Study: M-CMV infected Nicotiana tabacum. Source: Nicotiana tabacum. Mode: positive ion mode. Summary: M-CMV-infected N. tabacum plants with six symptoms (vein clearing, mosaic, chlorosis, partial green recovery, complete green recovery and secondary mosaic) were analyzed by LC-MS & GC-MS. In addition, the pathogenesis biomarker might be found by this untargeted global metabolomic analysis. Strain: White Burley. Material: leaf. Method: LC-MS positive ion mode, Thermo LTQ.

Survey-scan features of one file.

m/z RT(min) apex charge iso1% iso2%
880.4 4.46 1.7e4 1 50 -
967.2 4.46 1.6e4 1 84 -
867.6 4.46 1.5e4 - - -
251.3 4.46 1.5e4 - - -
906.1 4.46 1.4e4 - - -
477.5 4.46 1.3e4 1 42 -
544.5 4.46 1.2e4 - - -
839.3 4.46 1.2e4 - - -
226.1 4.46 5.1e4 - - -
329.3 4.46 2.1e4 - - -
324.2 4.46 2.0e4 - - -
885.6 4.46 1.7e4 - - -
952.5 4.46 1.7e4 - - -
880.0 4.46 1.6e4 - - -
437.3 4.46 1.5e4 - - -
488.5 4.46 1.4e4 - - -
82.2 4.46 1.2e4 - - -
346.1 4.47 3.1e4 - - -
427.5 4.47 2.9e4 - - -
191.1 4.47 2.5e4 - - -
541.1 4.47 1.6e4 - - -
446.3 4.47 1.3e4 - - -
976.5 4.48 5.9e4 - - -
953.7 4.48 4.7e4 - - -
407.4 4.48 3.7e4 - - -
433.5 4.48 3.5e4 1 39 -
231.1 4.48 2.2e4 - - -
411.1 4.48 2.2e4 1 28 -
222.1 4.48 2.1e4 - - -
453.3 4.48 1.7e4 - - -
300.2 4.48 1.3e4 - - -
389.5 4.49 2.6e4 - - -
383.4 4.49 1.6e4 - - -
603.5 4.49 3.5e4 1 43 19
179.4 4.49 2.9e4 - - -
637.3 4.49 2.4e4 - - -
328.3 4.49 2.2e4 - - -
172.1 4.49 1.7e4 - - -
337.4 4.49 1.4e4 - - -
263.3 4.49 1.4e4 - - -
258.1 4.50 4.3e4 - - -
361.3 4.50 2.2e4 - - -
893.5 4.50 2.0e4 1 67 -
310.2 4.50 1.8e4 - - -
452.0 4.50 1.7e4 - - -
356.1 4.50 1.2e4 - - -
323.2 4.51 4.0e4 - - -
422.3 4.51 3.6e4 - - -
587.6 4.51 2.4e4 - - -
313.3 4.51 2.3e4 - - -
360.2 4.51 1.8e4 - - -
219.2 4.51 1.3e4 - - -
347.2 4.52 6.9e4 - - -
325.4 4.52 3.5e4 1 29 -
348.2 4.52 3.3e4 - - -
340.2 4.52 2.8e4 - - -
352.3 4.52 1.9e4 - - -
626.5 4.52 1.9e4 - - -
349.3 4.52 1.8e4 - - -
733.8 4.52 1.8e4 - - -
702.5 4.52 1.4e4 - - -
524.4 4.52 5.3e4 - - -
482.3 4.52 1.6e4 - - -
368.2 4.52 1.6e4 - - -
480.4 4.52 1.4e4 - - -
546.6 4.52 1.4e4 - - -
523.4 4.53 6.7e4 - - -
220.1 4.53 5.9e4 - - -
393.4 4.53 3.8e4 - - -
286.3 4.53 2.7e4 - - -
388.2 4.53 2.4e4 - - -
256.2 4.53 1.9e4 - - -
545.5 4.53 1.8e4 - - -
330.2 4.53 1.5e4 - - -
844.4 4.53 1.3e4 - - -
80.2 4.53 1.3e4 - - -
212.1 4.54 5.7e4 - - -
295.2 4.54 3.1e4 - - -
700.4 4.54 1.8e4 1 62 -
466.4 4.54 1.4e4 - - -
837.5 4.54 1.3e4 1 63 -
465.4 4.54 1.2e4 - - -
574.2 4.55 5.7e4 1 27 -
230.2 4.55 5.6e4 - - -
413.5 4.55 2.0e4 - - -
579.5 4.55 2.0e4 - - -
408.3 4.55 1.9e4 - - -
252.3 4.55 1.9e4 - - -
320.2 4.55 1.5e4 - - -
418.7 4.55 1.4e4 - - -
970.2 4.55 1.2e4 - - -
420.2 4.55 6.3e4 1 31 -
379.4 4.55 6.0e4 1 31 -
425.3 4.55 4.5e4 1 35 -
372.4 4.55 2.6e4 - - -
221.1 4.55 1.7e4 - - -
409.5 4.55 1.6e4 - - -
823.3 4.56 5.2e4 - - -
845.6 4.56 2.4e4 1 40 -
332.2 4.56 2.0e4 - - -
543.4 4.56 1.9e4 - - -
583.5 4.56 1.2e4 - - -
468.4 4.56 1.2e4 - - -
522.3 4.57 2.9e4 - - -
879.7 4.57 2.0e4 - - -
582.7 4.57 1.9e4 - - -
377.3 4.57 4.4e4 - - -
462.4 4.57 2.0e4 - - -
467.3 4.57 1.9e4 - - -
274.1 4.58 2.1e4 - - -
312.3 4.58 2.1e4 - - -
461.4 4.58 1.6e4 - - -
397.4 4.58 1.3e4 - - -
517.9 4.58 1.3e4 - - -
410.3 4.58 1.2e4 - - -
501.8 4.59 4.1e4 - - -
214.2 4.59 3.6e4 - - -
358.1 4.59 2.3e4 - - -
507.5 4.59 2.1e4 - - -
518.9 4.59 1.6e4 - - -
663.9 4.59 1.5e4 - - -
669.9 4.59 1.3e4 - - -
101.2 4.59 2.3e4 - - -
669.4 4.59 1.6e4 - - -
538.2 4.59 1.3e4 - - -
365.4 4.60 5.0e4 - - -
253.2 4.60 4.3e4 - - -
360.1 4.60 3.5e4 - - -
761.4 4.60 2.1e4 1 65 -
179.2 4.60 1.9e4 - - -
92.1 4.60 1.8e4 - - -
257.0 4.60 1.7e4 - - -
451.2 4.60 1.3e4 - - -
564.3 4.60 1.3e4 - - -
954.0 4.61 4.5e4 - - -
450.1 4.61 2.4e4 - - -
586.2 4.61 2.3e4 - - -
828.6 4.61 2.2e4 - - -
240.2 4.61 1.7e4 - - -
812.6 4.61 1.7e4 - - -
804.7 4.61 4.4e4 - - -
269.0 4.61 3.8e4 - - -
455.4 4.61 1.3e4 - - -
586.8 4.61 1.3e4 - - -
224.1 4.62 3.6e4 - - -
372.1 4.62 3.6e4 - - -
254.2 4.62 2.8e4 - - -
370.4 4.62 2.7e4 - - -
438.2 4.62 2.3e4 - - -
300.1 4.62 1.5e4 - - -
854.1 4.62 1.4e4 - - -
912.5 4.62 1.3e4 - - -
207.3 4.63 5.4e4 - - -
230.2 4.63 5.3e4 - - -
144.1 4.63 4.2e4 - - -
371.0 4.63 3.9e4 - - -
431.3 4.63 2.4e4 - - -
282.1 4.63 1.9e4 - - -
995.3 4.63 1.2e4 - - -
386.2 4.63 2.8e4 - - -
255.3 4.63 2.6e4 - - -
389.3 4.64 7.1e4 - - -
390.2 4.64 5.9e4 - - -
473.4 4.64 4.4e4 - - -
388.4 4.64 4.4e4 - - -
308.2 4.64 3.2e4 - - -
392.2 4.64 2.0e4 - - -
376.4 4.64 1.6e4 - - -
968.1 4.64 1.5e4 - - -
486.9 4.64 1.3e4 - - -
587.5 4.64 1.3e4 - - -
518.1 4.65 2.8e4 - - -
313.2 4.65 2.4e4 - - -
519.4 4.65 2.0e4 - - -
462.3 4.65 2.0e4 - - -
273.4 4.65 1.9e4 - - -
821.2 4.65 1.6e4 - - -
851.4 4.65 1.3e4 - - -
86.3 4.66 4.7e4 - - -
192.2 4.66 2.5e4 - - -
194.3 4.66 2.2e4 - - -
320.2 4.66 1.9e4 - - -
643.3 4.66 1.5e4 - - -
611.4 4.66 1.4e4 - - -
731.6 4.66 1.2e4 - - -
520.1 4.66 5.0e4 1 36 -
261.2 4.66 3.7e4 - - -
537.3 4.66 1.8e4 - - -
822.1 4.66 1.7e4 - - -
270.1 4.66 1.7e4 - - -
538.3 4.66 1.4e4 - - -
262.2 4.66 1.4e4 - - -
352.3 4.66 1.3e4 - - -
333.1 4.67 7.0e4 1 21 26
337.3 4.67 5.9e4 1 37 -
316.3 4.67 3.0e4 - - -
575.3 4.67 1.7e4 - - -
442.3 4.67 1.7e4 - - -
425.7 4.67 1.5e4 - - -
648.5 4.67 1.3e4 - - -
735.2 4.67 1.3e4 - - -
510.7 4.67 1.2e4 - - -
269.3 4.68 4.3e4 - - -
809.2 4.68 3.2e4 1 45 -
812.7 4.68 2.3e4 - - -
267.3 4.68 1.9e4 - - -
912.3 4.68 1.8e4 - - -
536.3 4.68 1.5e4 - - -
649.5 4.68 1.3e4 - - -
284.3 4.68 1.2e4 - - -
527.5 4.68 3.6e4 1 45 -
469.2 4.68 2.8e4 - - -
505.3 4.68 1.9e4 - - -
815.7 4.68 1.8e4 - - -
500.4 4.68 1.6e4 - - -
677.2 4.68 1.4e4 - - -
329.2 4.68 1.2e4 - - -
441.4 4.69 4.9e4 - - -
363.3 4.69 4.7e4 - - -
471.4 4.69 4.0e4 1 40 -
645.3 4.69 2.7e4 1 52 -
170.2 4.69 1.8e4 - - -
194.0 4.69 1.7e4 - - -
739.4 4.69 1.6e4 - - -
345.3 4.69 1.5e4 - - -
567.6 4.69 1.5e4 - - -
466.2 4.70 5.2e4 - - -
390.4 4.70 5.1e4 - - -
734.2 4.70 3.1e4 - - -
189.1 4.70 2.1e4 - - -
518.5 4.70 1.3e4 - - -
667.4 4.70 1.3e4 - - -
389.3 4.71 7.1e4 - - -
525.5 4.71 5.5e4 - - -
174.1 4.71 2.9e4 - - -
236.1 4.71 2.7e4 - - -
411.4 4.71 2.1e4 - - -
402.3 4.71 1.9e4 - - -
191.2 4.71 1.9e4 - - -
175.1 4.71 1.3e4 - - -
474.2 4.71 4.9e4 1 37 -
517.7 4.71 1.7e4 - - -
794.7 4.71 1.6e4 - - -
354.4 4.71 1.4e4 - - -
669.5 4.71 1.4e4 - - -
361.3 4.72 3.7e4 - - -
523.4 4.72 2.7e4 - - -
463.3 4.72 1.7e4 - - -
722.3 4.72 1.2e4 - - -
339.3 4.73 5.0e4 - - -
338.2 4.73 3.7e4 - - -
239.3 4.73 3.6e4 - - -
435.7 4.73 2.6e4 - - -
358.2 4.73 2.6e4 - - -
365.3 4.74 5.4e4 1 24 -
343.2 4.74 3.1e4 - - -
368.2 4.74 2.8e4 - - -
373.4 4.74 2.2e4 - - -
540.3 4.74 1.2e4 - - -
687.4 4.75 2.1e4 - - -
586.6 4.75 1.9e4 - - -
520.5 4.75 1.9e4 - - -
644.3 4.75 1.3e4 - - -
265.2 4.75 1.2e4 - - -
300.2 4.75 4.5e4 - - -
587.4 4.75 2.5e4 - - -
92.1 4.75 2.5e4 - - -
370.2 4.75 2.0e4 - - -
325.2 4.75 1.8e4 - - -
575.3 4.75 1.8e4 - - -
778.1 4.75 1.3e4 - - -
293.2 4.76 2.8e4 - - -
160.3 4.76 2.2e4 - - -
469.2 4.76 2.2e4 - - -
834.5 4.76 2.0e4 - - -
879.5 4.76 1.5e4 - - -
673.6 4.76 1.2e4 - - -
814.3 4.77 2.6e4 - - -
522.2 4.77 2.5e4 - - -
803.3 4.77 2.0e4 - - -
489.4 4.77 1.9e4 - - -
820.2 4.77 1.8e4 - - -
252.3 4.77 1.7e4 - - -
821.3 4.77 1.6e4 - - -
849.4 4.77 1.6e4 - - -
869.4 4.77 1.5e4 - - -
906.0 4.77 1.5e4 - - -
541.4 4.77 1.4e4 - - -
850.5 4.77 1.4e4 - - -
569.5 4.77 1.4e4 - - -
855.5 4.77 1.3e4 - - -
440.6 4.77 1.3e4 - - -
817.8 4.77 1.2e4 - - -
889.0 4.77 2.9e4 - - -
567.5 4.77 2.0e4 - - -
892.4 4.77 1.8e4 - - -
666.4 4.77 1.8e4 - - -
476.3 4.77 1.6e4 - - -
984.9 4.77 1.3e4 - - -
559.2 4.77 1.2e4 - - -
474.2 4.78 3.5e4 - - -
365.4 4.78 3.4e4 - - -
473.7 4.78 3.2e4 - - -
386.2 4.78 3.1e4 - - -
263.3 4.78 2.6e4 1 24 -
822.5 4.78 2.5e4 1 55 -
566.5 4.78 2.3e4 - - -
488.4 4.78 1.6e4 - - -
570.4 4.78 1.2e4 - - -
391.3 4.79 5.7e4 - - -
588.3 4.79 4.0e4 - - -
518.2 4.79 2.2e4 - - -
691.6 4.79 2.0e4 - - -
593.4 4.79 1.8e4 - - -
162.1 4.79 1.3e4 - - -
565.3 4.79 1.3e4 - - -
422.2 4.80 7.1e4 1 28 12
427.4 4.80 5.6e4 1 29 -
523.0 4.80 1.9e4 - - -
818.9 4.80 1.9e4 - - -
421.5 4.80 1.8e4 - - -
989.7 4.80 1.4e4 1 79 -
106.9 4.80 1.3e4 - - -
904.3 4.80 1.9e4 - - -
494.5 4.80 1.7e4 - - -
219.3 4.80 1.3e4 - - -
355.4 4.81 3.1e4 - - -
873.6 4.81 2.7e4 1 77 -
882.3 4.81 2.5e4 - - -
852.1 4.81 2.1e4 1 76 -
692.7 4.81 1.7e4 - - -
849.8 4.81 1.5e4 - - -
527.6 4.82 6.3e4 1 43 -
362.4 4.82 4.5e4 - - -
844.9 4.82 2.5e4 - - -
833.0 4.82 2.4e4 - - -
413.2 4.82 2.1e4 - - -
854.0 4.82 1.5e4 1 58 -
322.2 4.82 1.5e4 - - -
383.2 4.82 1.4e4 - - -
562.7 4.82 1.3e4 - - -
701.3 4.82 6.4e4 1 61 -
227.3 4.82 5.0e4 - - -
385.2 4.82 3.2e4 - - -
676.3 4.82 3.1e4 - - -
393.2 4.82 3.0e4 - - -
677.3 4.82 2.8e4 - - -
226.4 4.82 2.7e4 - - -
454.3 4.82 2.1e4 - - -
723.4 4.82 2.0e4 - - -
889.3 4.82 2.0e4 - - -
689.2 4.82 1.7e4 - - -
628.7 4.82 1.7e4 - - -
453.6 4.82 1.4e4 - - -
715.6 4.82 1.4e4 - - -
669.5 4.82 1.2e4 - - -
214.3 4.83 5.9e4 - - -
315.4 4.83 4.5e4 - - -
373.3 4.83 3.7e4 - - -
695.3 4.83 2.4e4 - - -
834.7 4.83 2.2e4 - - -
688.6 4.83 2.2e4 1 55 -
713.0 4.83 2.1e4 - - -
382.2 4.83 2.1e4 - - -
642.6 4.83 1.9e4 - - -
796.8 4.83 1.6e4 - - -
675.7 4.83 1.5e4 - - -
459.4 4.83 1.5e4 - - -
988.6 4.83 1.4e4 - - -
500.4 4.84 4.4e4 1 51 -
616.4 4.84 1.3e4 - - -
926.9 4.84 1.2e4 - - -
240.2 4.85 6.4e4 - - -
372.1 4.85 4.1e4 - - -
505.6 4.85 3.1e4 1 52 -
594.4 4.85 3.1e4 1 62 -
272.2 4.85 2.6e4 - - -
502.3 4.85 2.4e4 - - -
441.3 4.85 1.9e4 - - -
846.1 4.85 1.6e4 - - -
435.3 4.85 1.4e4 - - -
457.3 4.85 1.2e4 - - -
571.6 4.85 1.2e4 - - -
230.2 4.85 6.9e4 - - -
543.5 4.85 2.1e4 - - -
822.1 4.85 1.8e4 - - -
531.5 4.85 1.6e4 - - -
901.8 4.85 1.3e4 - - -
588.2 4.86 6.6e4 - - -
593.6 4.86 3.9e4 - - -
695.0 4.86 1.3e4 - - -
893.5 4.87 1.8e4 - - -
608.5 4.87 1.6e4 - - -
358.1 4.88 6.0e4 - - -
129.1 4.88 2.3e4 - - -
339.2 4.88 2.0e4 - - -
464.2 4.88 1.6e4 - - -
465.4 4.88 1.4e4 - - -
324.2 4.88 1.4e4 - - -
885.5 4.88 1.4e4 1 57 -
